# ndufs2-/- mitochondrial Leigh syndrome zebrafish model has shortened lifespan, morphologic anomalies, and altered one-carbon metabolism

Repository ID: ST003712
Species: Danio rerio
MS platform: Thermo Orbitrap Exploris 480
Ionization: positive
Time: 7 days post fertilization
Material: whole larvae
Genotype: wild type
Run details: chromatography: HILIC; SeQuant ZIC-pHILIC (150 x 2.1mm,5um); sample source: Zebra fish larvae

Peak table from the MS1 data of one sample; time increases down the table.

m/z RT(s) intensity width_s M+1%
738.485 57 6.9e5 11 -
754.538 57 6.5e5 10 -
858.603 57 6.3e5 11 -
872.581 57 6.3e5 14 -
590.394 57 6.1e5 13 -
545.377 57 6.0e5 10 -
488.326 57 5.9e5 10 -
812.523 57 5.8e5 14 -
623.504 57 5.8e5 34 -
663.440 57 5.7e5 13 -
714.474 57 5.7e5 10 -
458.315 57 5.6e5 11 -
641.427 57 5.5e5 11 -
702.468 57 5.5e5 16 -
722.491 57 5.1e5 10 -
771.574 57 5.1e5 24 -
539.360 57 5.0e5 8 -
893.659 57 5.0e5 14 -
688.211 57 4.8e5 8 -
677.120 57 4.7e5 10 -
516.356 57 4.7e5 11 -
779.579 57 4.6e5 26 -
611.416 57 4.6e5 16 -
611.164 57 4.6e5 10 -
816.555 57 4.4e5 10 -
86.840 57 4.2e5 9 -
696.802 57 4.2e5 10 -
803.541 57 4.1e5 11 -
721.146 57 4.1e5 8 184
840.554 57 3.8e5 9 -
743.495 57 3.7e5 8 -
820.623 59 1.3e6 21 -
760.609 59 1.3e6 7 -
854.628 59 9.8e5 10 66
592.391 59 9.7e5 17 45
762.544 59 9.5e5 14 65
562.381 59 9.4e5 16 -
664.449 59 8.0e5 13 -
650.433 59 7.9e5 13 -
86.953 59 7.4e5 11 -
708.475 59 7.3e5 13 -
620.422 59 7.1e5 13 -
796.527 59 6.8e5 14 -
92.846 59 6.6e5 11 -
89.843 59 6.3e5 11 -
422.286 59 6.1e5 13 -
517.346 59 5.6e5 13 -
804.591 59 5.6e5 11 -
89.842 59 5.1e5 10 -
802.537 59 4.9e5 20 -
704.523 59 4.7e5 19 -
706.806 59 4.3e5 14 -
629.673 59 4.2e5 7 -
88.066 59 3.9e5 7 -
612.406 59 3.7e5 8 -
740.524 60 9.4e5 13 -
518.354 60 5.9e5 14 -
651.436 60 5.7e5 16 -
466.312 60 5.1e5 11 -
1019.731 60 2.8e5 6 -
769.594 62 1.4e6 19 -
778.576 62 1.3e6 11 -
828.613 62 1.2e6 19 64
812.619 62 1.2e6 23 -
606.407 62 1.1e6 13 -
504.339 62 1.1e6 17 -
548.365 62 1.1e6 16 -
776.618 62 1.0e6 23 -
84.286 62 9.8e5 19 -
716.523 62 9.8e5 16 -
81.619 62 9.7e5 14 -
89.619 62 9.2e5 20 -
892.655 62 8.9e5 11 -
84.733 62 8.9e5 19 -
690.544 62 8.8e5 19 -
694.459 62 8.7e5 16 -
636.417 62 8.6e5 16 -
761.565 62 8.2e5 13 -
826.597 62 7.8e5 16 -
819.610 62 7.7e5 13 -
752.560 62 6.6e5 21 -
779.542 62 6.4e5 19 -
704.560 62 6.2e5 24 -
791.626 62 5.8e5 30 -
652.539 62 5.8e5 29 -
816.624 62 5.7e5 13 -
792.623 62 5.5e5 19 -
742.539 62 5.4e5 24 -
474.328 62 5.0e5 14 -
798.602 62 4.9e5 17 -
716.560 62 4.9e5 6 -
810.543 62 4.9e5 14 -
644.678 62 4.5e5 11 -
898.597 62 4.5e5 17 -
852.613 62 4.4e5 10 -
666.428 62 4.4e5 11 -
561.373 62 4.3e5 10 -
87.401 62 3.7e5 14 -
81.731 62 3.5e5 13 -
692.523 62 3.4e5 14 -
